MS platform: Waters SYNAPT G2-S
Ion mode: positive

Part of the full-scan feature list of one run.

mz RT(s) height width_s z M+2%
495.243 695 2.9e2 9 - -
579.522 696 2.5e2 15 - -
118.066 697 5.0e2 52 - -
597.334 697 4.2e2 24 - -
565.352 702 3.4e2 12 - -
79.000 702 2.9e2 20 - -
219.175 704 5.2e2 42 - -
209.154 704 4.5e2 36 - -
165.992 704 3.7e2 43 - -
340.394 704 3.0e2 22 - -
356.297 704 2.6e2 24 - -
252.858 704 2.4e2 19 - -
199.073 706 3.9e2 29 - -
402.356 706 2.7e2 30 - -
499.315 708 4.7e2 18 - -
467.226 708 4.7e2 33 - -
241.216 708 4.5e2 21 - -
207.173 708 2.5e2 17 - -
389.214 708 2.5e2 13 - -
561.231 710 4.3e2 38 - -
88.005 710 4.2e2 58 - -
326.216 710 3.5e2 72 - -
477.303 710 3.4e2 23 - -
377.208 710 2.7e2 21 - -
126.961 712 4.5e2 37 - -
556.277 712 4.2e2 13 - -
257.189 712 3.7e2 19 - -
978.387 715 3.2e2 28 - -
225.113 719 5.2e2 40 - -
269.207 719 3.8e2 17 - -
359.197 719 3.8e2 21 - -
100.510 719 3.6e2 11 - -
341.096 719 3.1e2 19 - -
605.325 719 2.9e2 11 - -
329.210 719 2.9e2 17 - -
358.202 721 5.0e2 30 - -
199.075 721 4.1e2 19 - -
415.066 721 3.6e2 8 - -
361.236 721 3.0e2 11 - -
427.304 721 2.8e2 17 - -
103.956 721 2.7e2 13 - -
237.185 721 2.5e2 21 - -
457.281 723 3.2e2 22 - -
90.508 723 2.6e2 36 - -
182.962 723 2.4e2 15 - -
177.091 726 3.3e2 30 - -
269.211 726 3.2e2 28 - -
565.315 728 3.6e2 52 - -
491.374 728 2.4e2 17 - -
718.513 728 2.2e2 14 - -
179.181 728 2.1e2 14 - -
635.491 730 3.4e2 25 - -
140.995 730 2.7e2 38 - -
635.381 730 2.6e2 10 - -
517.389 730 2.5e2 23 - -
277.215 732 4.5e2 20 - -
255.233 732 3.9e2 47 - -
598.087 732 2.9e2 15 - -
622.166 734 2.8e2 18 - -
181.123 736 5.1e2 46 - -
811.577 736 4.5e2 31 - -
135.117 736 4.4e2 31 - -
209.191 736 4.0e2 57 - -
678.475 736 3.9e2 13 - -
611.352 736 3.0e2 13 - -
790.550 736 2.6e2 17 - -
123.093 736 2.2e2 23 - -
217.105 739 4.6e2 11 - -
97.077 739 2.8e2 15 - -
733.595 739 2.6e2 21 - -
773.561 740 4.0e2 19 - -
340.293 740 3.9e2 22 - -
663.458 740 3.0e2 24 - -
941.703 740 2.7e2 7 - -
137.083 742 3.4e2 17 - -
465.357 742 2.4e2 17 - -
571.437 742 2.3e2 14 - -
228.268 744 4.0e2 51 - -
884.673 744 3.9e2 11 - -
607.479 744 3.1e2 24 - -
929.740 744 2.9e2 19 - -
315.176 744 2.2e2 17 - -
969.715 745 4.6e2 14 - -
923.676 745 3.6e2 17 - -
591.355 745 3.1e2 27 - -
503.378 745 3.1e2 21 - -
265.252 745 2.9e2 16 - -
981.687 746 2.8e2 11 - -
523.473 746 2.3e2 27 - -
788.594 748 4.8e2 14 - -
427.282 748 3.8e2 8 - -
281.248 748 3.3e2 13 - -
774.539 748 3.3e2 17 - -
551.343 748 3.0e2 15 - -
810.556 750 4.7e2 20 - -
840.293 750 4.7e2 49 - -
255.212 750 4.7e2 33 - -
291.232 750 4.5e2 28 - -
643.317 750 3.6e2 15 - -
269.248 750 3.4e2 30 - -
812.543 750 3.3e2 38 - -
343.227 750 3.1e2 17 - -
105.070 750 3.1e2 20 - -
797.615 753 4.9e2 15 - -
283.225 753 4.2e2 24 - -
705.503 753 4.0e2 19 - -
457.287 753 4.0e2 15 - -
109.102 753 2.8e2 62 - -
827.581 753 2.3e2 8 - -
769.539 754 4.0e2 23 - -
783.564 754 3.6e2 28 - -
761.541 754 3.1e2 39 - -
507.403 754 3.0e2 15 - -
329.189 754 2.7e2 9 - -
375.250 756 3.7e2 17 - -
867.600 756 3.2e2 15 - -
926.694 756 3.1e2 19 - -
949.689 756 2.8e2 11 - -
733.522 758 5.1e2 28 - -
942.699 758 4.8e2 34 - -
919.689 758 3.9e2 15 - -
755.580 758 3.3e2 15 - -
95.086 758 3.2e2 47 - -
667.531 760 4.7e2 36 - -
331.226 760 4.4e2 31 - -
799.596 760 4.0e2 31 - -
218.155 760 3.6e2 15 - -
940.675 760 3.4e2 27 - -
103.956 762 4.2e2 51 - -
743.532 762 3.7e2 22 - -
973.695 762 3.4e2 23 - -
273.221 762 3.4e2 17 - -
120.056 762 3.3e2 21 - -
441.324 762 3.2e2 17 - -
891.674 762 2.8e2 16 - -
985.697 762 2.7e2 26 - -
747.557 766 4.7e2 33 - -
182.963 766 4.2e2 78 - -
757.517 766 2.9e2 23 - -
963.670 766 2.9e2 26 - -
733.544 768 4.7e2 34 - -
813.549 768 4.4e2 30 - -
608.571 768 4.4e2 34 - -
981.688 768 4.3e2 13 - -
869.622 768 3.9e2 26 - -
829.560 768 3.2e2 30 - -
929.650 770 4.9e2 38 - -
722.558 770 4.6e2 17 - -
718.529 770 4.2e2 34 - -
874.618 770 4.1e2 29 - -
772.614 770 3.3e2 23 - -
679.560 772 4.8e2 25 - -
705.515 772 4.3e2 19 - -
101.965 772 3.9e2 19 - -
847.607 772 3.5e2 25 - -
215.128 772 3.3e2 19 - -
735.536 772 3.3e2 23 - -
143.983 772 3.3e2 19 - -
228.269 774 5.1e2 13 - -
664.515 774 5.1e2 41 - -
79.000 774 5.0e2 27 - -
283.080 774 4.3e2 31 - -
741.553 774 4.0e2 28 - -
922.667 774 2.9e2 18 - -
867.614 776 4.3e2 34 - -
643.313 776 4.3e2 36 - -
783.613 776 4.1e2 21 - -
774.539 776 3.8e2 29 - -
499.339 776 3.4e2 13 - -
764.634 779 4.8e2 60 - -
772.547 779 4.6e2 15 - -
140.996 779 4.4e2 38 - -
875.624 779 4.2e2 40 - -
899.672 779 4.1e2 19 - -
766.618 779 3.7e2 20 - -
777.555 779 3.7e2 25 - -
916.677 779 3.1e2 21 - -
702.549 779 2.9e2 21 - -
928.738 781 5.1e2 13 - -
102.955 781 5.1e2 46 - -
646.549 781 4.9e2 57 - -
971.720 781 4.9e2 30 - -
788.586 781 4.9e2 30 - -
1021.675 781 4.6e2 36 - -
855.578 781 4.6e2 15 - -
285.093 781 4.4e2 29 - -
760.572 781 4.3e2 42 - -
823.320 781 4.3e2 28 - -
193.108 781 3.7e2 23 - -
742.566 781 3.5e2 31 - -
118.066 781 3.2e2 15 - -
761.561 783 4.9e2 35 - -
173.082 783 4.6e2 20 - -
684.505 783 4.4e2 41 - -
208.157 783 3.9e2 17 - -
900.688 783 3.8e2 25 - -
875.687 783 3.6e2 15 - -
615.496 785 5.1e2 32 - -
747.553 785 4.8e2 18 - -
903.722 785 4.2e2 22 - -
